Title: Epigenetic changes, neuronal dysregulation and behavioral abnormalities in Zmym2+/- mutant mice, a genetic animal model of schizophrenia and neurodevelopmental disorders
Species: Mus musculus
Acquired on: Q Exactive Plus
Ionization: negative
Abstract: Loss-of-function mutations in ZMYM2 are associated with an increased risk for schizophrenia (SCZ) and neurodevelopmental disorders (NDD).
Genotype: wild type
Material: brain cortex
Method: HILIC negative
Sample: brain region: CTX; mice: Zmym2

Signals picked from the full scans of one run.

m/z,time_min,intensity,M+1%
293.049,4.28,8.7e6,9
75.009,4.29,1.5e7,2
220.008,4.30,5.8e6,4
154.948,4.31,4.6e6,-
308.099,4.34,2.4e6,12
391.069,4.34,1.5e6,-
172.958,4.41,9.1e6,-
186.974,4.41,3.0e6,-
173.105,4.41,2.7e6,7
207.070,4.42,2.6e6,-
154.948,4.43,9.1e6,-
131.083,4.43,1.9e6,-
168.963,4.43,1.7e6,-
239.115,4.50,6.7e6,12
273.038,4.53,4.2e7,8
145.014,4.54,4.7e6,-
195.051,4.54,1.9e6,7
437.075,4.54,1.8e6,-
173.009,4.57,5.4e6,7
154.948,4.59,9.7e6,0
225.100,4.60,4.6e6,10
89.024,4.61,2.2e6,-
141.017,4.62,1.6e7,4
172.958,4.62,9.6e6,-
175.043,4.62,9.4e6,-
186.974,4.62,2.9e6,-
168.963,4.62,1.7e6,-
89.024,4.64,2.1e6,-
89.024,4.67,2.0e6,-
151.026,4.68,3.7e7,-
151.026,4.71,5.0e7,-
89.024,4.72,1.9e6,-
151.026,4.77,5.8e7,-
175.025,4.77,1.6e7,7
115.004,4.77,4.9e6,4
108.020,4.80,1.6e6,6
151.026,4.81,7.1e7,6
89.024,4.82,1.9e6,-
151.026,4.87,4.0e7,-
142.999,4.92,2.2e6,6
89.024,4.96,1.7e6,-
173.009,4.97,8.2e6,6
142.999,4.97,2.2e6,-
102.056,5.02,1.1e7,-
146.046,5.03,4.0e7,-
88.040,5.04,4.1e6,-
88.040,5.07,2.2e7,-
168.028,5.07,7.3e6,6
102.056,5.07,5.6e7,0
146.046,5.08,1.7e8,6
128.035,5.08,5.3e7,5
315.081,5.08,5.4e6,11
103.059,5.08,2.3e6,-
337.063,5.08,2.1e6,11
114.020,5.09,3.6e6,-
132.030,5.10,1.0e8,-
71.014,5.11,1.9e6,-
115.004,5.11,1.3e7,4
301.066,5.11,4.1e6,12
133.034,5.12,4.6e6,-
114.020,5.12,4.4e6,5
287.050,5.12,3.4e6,-
88.040,5.14,4.5e7,-
88.040,5.15,3.3e7,-
154.948,5.17,2.7e6,-
145.098,5.17,2.0e6,-
145.098,5.24,4.7e6,6
141.017,5.27,3.9e6,-
139.015,5.28,2.3e6,-
154.948,5.33,4.2e6,-
98.972,5.40,5.4e6,-
154.948,5.43,4.9e6,-
154.948,5.55,4.9e6,-
154.948,5.58,4.7e6,-
154.948,5.91,5.9e6,-
168.043,6.07,5.1e6,4
154.948,6.08,6.6e6,-
172.958,6.37,8.0e6,-
154.948,6.37,6.9e6,-
88.040,6.42,1.7e6,-
78.959,6.43,1.5e6,-
156.030,6.46,2.6e6,-
78.959,6.46,5.6e6,-
188.057,6.46,4.7e6,8
76.970,6.49,1.6e6,-
140.012,6.50,8.1e6,-
78.959,6.50,8.5e6,-
88.040,6.52,3.2e7,-
131.054,6.53,3.4e6,-
176.045,6.53,2.9e6,-
132.030,6.53,2.5e6,-
96.993,6.53,1.8e6,-
88.040,6.54,4.8e7,-
112.040,6.54,7.8e6,-
114.020,6.57,3.3e7,4
156.030,6.57,2.0e7,7
132.030,6.57,3.1e6,-
78.959,6.57,3.0e6,-
174.041,6.57,4.0e8,7
130.051,6.57,1.0e8,5
88.040,6.57,5.3e7,3
115.004,6.57,2.3e7,-
112.040,6.57,8.8e6,6
96.993,6.57,2.4e6,-
173.818,6.57,1.8e6,7
71.014,6.58,2.9e6,-
132.030,6.60,2.8e6,6
131.054,6.60,4.4e6,-
174.047,6.60,2.0e6,-
88.040,6.61,4.6e7,-
156.030,6.61,1.7e7,-
78.959,6.61,1.9e6,-
161.046,6.61,1.8e6,-
147.030,6.61,2.7e6,-
129.019,6.62,3.5e6,-
147.030,6.65,1.1e7,5
129.019,6.65,8.9e6,5
73.030,6.65,1.6e6,-
117.019,6.67,4.1e6,-
133.014,6.68,1.7e7,5
73.030,6.70,2.5e6,4
117.019,6.70,4.9e6,5
135.030,6.71,3.7e6,-
115.004,6.72,3.1e7,5
73.030,6.72,1.7e6,-
71.014,6.73,4.8e6,-
133.014,6.74,9.6e7,-
115.004,6.74,5.3e7,-
89.024,6.75,6.2e6,4
133.014,6.76,1.2e8,-
115.004,6.76,6.4e7,4
71.014,6.76,6.8e6,4
72.993,6.76,2.8e6,2
134.018,6.77,5.1e6,-
89.024,6.80,5.1e6,-
156.991,6.84,2.6e6,-
156.991,6.88,2.8e6,-
156.991,6.96,3.0e6,-
156.991,6.97,3.1e6,-
156.991,7.05,3.3e6,5
96.970,7.13,2.2e6,-
78.959,7.15,2.6e6,-
78.959,7.18,4.4e6,-
78.959,7.20,6.7e6,-
96.960,7.21,3.8e6,-
78.959,7.21,8.1e6,-
110.985,7.21,3.1e6,-
88.988,7.22,1.5e6,2
78.959,7.24,7.3e6,-
259.023,7.24,5.2e6,7
156.991,7.29,3.3e6,-
154.948,7.35,6.3e6,-
156.991,7.35,3.4e6,-
156.991,7.37,3.2e6,-
156.991,7.43,3.2e6,-
156.991,7.44,3.0e6,-
156.991,7.48,2.8e6,-
121.030,7.48,2.5e6,7
154.948,7.52,6.4e6,-
156.991,7.55,2.6e6,-
156.991,7.57,2.7e6,-
156.991,7.61,2.4e6,-
154.948,7.79,7.3e6,-
154.948,7.83,7.6e6,-
156.991,7.83,1.9e6,-
156.991,7.86,1.8e6,-
154.948,7.87,7.6e6,0
78.959,7.88,2.6e6,-
96.970,7.88,2.2e6,1
78.959,7.89,3.0e6,-
78.959,7.89,4.4e6,-
96.970,7.93,1.4e7,-
88.988,7.97,1.6e6,-
96.970,7.97,2.6e7,-
78.959,7.98,3.7e7,-
96.970,7.98,3.3e7,-
78.959,8.01,4.3e7,-
96.969,8.01,3.7e7,0
174.947,8.01,9.7e6,-
176.936,8.01,7.8e6,-
194.947,8.01,3.3e6,1
168.991,8.01,2.5e6,3
236.903,8.01,1.9e6,-
232.903,8.01,1.7e6,-
234.914,8.03,4.4e6,-
78.959,8.04,3.8e7,-
96.960,8.04,2.8e6,-
261.073,8.06,2.2e6,11
88.988,8.06,1.9e6,2
78.959,8.08,2.5e7,-
128.035,8.12,2.2e6,-
285.073,8.13,1.9e7,12
303.084,8.13,9.8e6,12
78.959,8.17,8.5e6,0
78.959,8.18,9.3e6,0
78.959,8.21,6.2e6,-
96.970,8.22,4.1e6,-
78.959,8.24,5.4e6,-
78.959,8.25,5.4e6,-
96.970,8.29,2.6e6,-
154.948,8.31,9.8e6,-
96.970,8.31,3.0e6,-
96.970,8.33,2.1e6,-
78.959,8.35,2.8e6,-
96.970,8.35,1.9e6,-
78.959,8.41,2.2e6,-
78.959,8.44,2.0e6,-
154.948,8.46,1.0e7,-
154.948,8.55,1.0e7,0
154.948,8.59,1.1e7,-
129.019,8.69,1.6e6,-
85.030,8.71,1.8e6,-
129.019,8.72,2.5e6,-
111.009,8.75,3.9e7,6
87.009,8.75,8.0e6,3
129.019,8.75,5.2e6,5
85.030,8.75,4.1e6,5
173.009,8.75,3.2e6,7
191.020,8.76,7.6e7,7
87.009,8.77,6.9e6,-
94.981,8.84,1.5e6,-
154.948,8.88,1.2e7,-
85.030,8.93,2.0e6,5
129.019,8.93,1.9e6,-
154.948,8.97,1.2e7,0
152.987,8.97,1.7e6,3
196.976,8.98,4.7e6,5
94.981,9.01,1.5e6,-
154.948,9.05,1.3e7,-
94.981,9.05,1.6e6,-
154.948,9.10,1.3e7,-
154.948,9.18,1.4e7,0
154.948,9.26,1.4e7,0
94.981,9.28,1.6e6,-
154.948,9.31,1.3e7,-
154.948,9.35,1.4e7,0
154.947,9.38,1.5e7,0
154.948,9.42,1.5e7,-
94.981,9.50,1.6e6,-
154.947,9.52,1.4e7,0
154.948,9.59,1.5e7,0
155.947,9.59,1.5e6,-
154.948,9.69,1.5e7,0
154.948,9.72,1.5e7,-
155.947,9.72,1.6e6,-
154.948,9.75,1.6e7,0
94.981,9.75,1.6e6,-
338.989,9.79,2.8e6,7
302.052,9.79,1.7e6,13
94.981,9.80,1.7e6,-
154.948,9.81,1.5e7,0
155.947,9.81,1.6e6,-
154.948,9.86,1.6e7,0
155.947,9.86,1.6e6,-
155.947,9.93,1.6e6,-
94.981,9.94,1.6e6,-
154.948,10.01,1.6e7,0
155.947,10.01,1.7e6,-
94.981,10.01,1.6e6,-
155.947,10.04,1.7e6,-
154.948,10.06,1.6e7,0
155.947,10.08,1.7e6,-
154.948,10.12,1.7e7,-
154.948,10.14,1.6e7,0
94.981,10.16,1.6e6,-
94.981,10.18,1.6e6,-
154.948,10.19,1.7e7,-
155.947,10.23,1.7e6,-
94.981,10.32,1.7e6,-
155.947,10.36,1.9e6,-
154.948,10.38,1.9e7,-
94.981,10.42,1.6e6,-
154.948,10.44,1.7e7,0
155.947,10.44,1.7e6,-
155.947,10.53,1.7e6,-
94.981,10.60,1.6e6,-
154.948,10.61,1.9e7,0
155.947,10.61,1.9e6,-
94.981,10.63,1.6e6,-
154.948,10.73,1.9e7,-
94.981,10.76,1.6e6,-
94.981,10.79,1.7e6,-
155.947,10.80,1.8e6,-
154.948,10.82,1.9e7,-
154.947,10.85,1.9e7,-
155.947,10.87,2.0e6,-
154.947,10.88,2.0e7,-
94.981,10.88,1.5e6,-
154.948,10.95,1.8e7,0
155.947,10.97,1.8e6,-
94.981,10.97,1.5e6,-
155.947,10.98,2.0e6,-
154.948,11.02,2.0e7,0
154.948,11.07,2.0e7,0
154.948,11.09,1.9e7,0
155.947,11.09,2.0e6,-
94.981,11.09,1.5e6,-
94.981,11.13,1.6e6,-
155.947,11.16,1.8e6,-
154.948,11.23,2.1e7,0
155.947,11.23,2.1e6,-
94.981,11.24,1.6e6,-
154.948,11.35,2.1e7,-
154.948,11.38,2.0e7,-
154.947,11.56,2.1e7,-
155.947,11.56,2.2e6,-
154.947,11.62,1.9e7,-
154.947,11.68,1.9e7,-
154.948,11.77,2.0e7,0
155.947,11.77,2.0e6,-
154.948,11.87,2.0e7,0
155.947,11.87,2.0e6,-
154.948,11.89,1.9e7,-
94.981,11.92,1.6e6,-
154.948,11.92,2.0e7,-
155.947,11.92,2.1e6,-
154.948,12.01,2.2e7,-
155.947,12.01,2.1e6,-
155.947,12.04,2.1e6,-
94.981,12.04,1.6e6,-
154.948,12.10,2.1e7,-
154.948,12.17,2.0e7,-
154.948,12.24,2.1e7,0
155.947,12.25,2.0e6,-
154.947,12.29,1.9e7,0
155.947,12.38,2.1e6,-
154.947,12.40,2.0e7,-
154.947,12.43,2.1e7,-
155.947,12.49,2.0e6,-
154.947,12.49,2.0e7,-
154.947,12.51,2.0e7,-
155.947,12.51,2.0e6,-
94.981,12.52,1.6e6,-
155.947,12.61,2.0e6,-
155.947,12.67,2.0e6,-
154.947,12.73,2.2e7,0
154.947,12.75,1.9e7,-
94.981,12.76,1.6e6,-
154.948,12.80,2.1e7,0
154.948,12.85,2.0e7,0
155.947,12.85,2.0e6,-
94.981,12.91,1.6e6,-
155.947,12.94,1.9e6,-
154.948,12.95,2.0e7,-
155.947,12.97,2.0e6,-
154.948,12.97,2.0e7,-
154.947,12.99,2.0e7,0
154.947,13.06,2.0e7,-
155.947,13.06,2.0e6,-
154.948,13.07,2.0e7,-
154.947,13.13,2.0e7,-
155.947,13.13,1.9e6,-
154.947,13.18,2.2e7,-
154.947,13.21,2.0e7,-
155.947,13.23,2.1e6,-
154.948,13.27,2.0e7,0
370.869,13.27,2.2e6,-
154.948,13.31,2.0e7,-
155.947,13.33,2.1e6,-
154.947,13.34,2.1e7,0
292.892,13.34,8.1e6,-
233.924,13.34,1.9e6,-
293.891,13.34,1.6e6,-
94.981,13.37,1.5e6,-
154.947,13.39,2.0e7,-
155.947,13.39,2.1e6,-
154.947,13.42,2.1e7,0
155.947,13.42,2.2e6,-
154.947,13.47,2.1e7,-
155.947,13.47,2.1e6,-
154.947,13.50,2.1e7,0
155.947,13.50,2.2e6,-
94.981,13.54,1.5e6,-
76.970,13.54,1.5e6,-
154.947,13.57,2.0e7,-
154.948,13.62,2.0e7,-
154.948,13.64,2.2e7,-
154.948,13.69,2.0e7,0
154.948,13.73,2.0e7,-
155.947,13.73,2.1e6,-
154.948,13.76,2.1e7,-
155.947,13.81,2.4e6,-
94.981,13.83,1.9e6,-
76.970,13.83,1.8e6,-
154.948,13.84,2.5e7,-
232.925,13.84,1.3e7,-
173.958,13.84,3.3e6,-
155.947,13.84,2.5e6,-
156.944,13.84,1.7e6,-
76.970,13.85,2.1e6,-
94.981,13.86,2.3e6,-
76.970,13.87,2.1e6,-
94.981,13.88,2.1e6,-
155.947,13.89,2.6e6,-
156.944,13.89,1.6e6,-
94.981,13.92,2.2e6,-
76.970,13.94,2.3e6,-
172.958,13.95,3.5e7,-
154.948,13.95,2.7e7,-
155.947,13.95,2.6e6,-
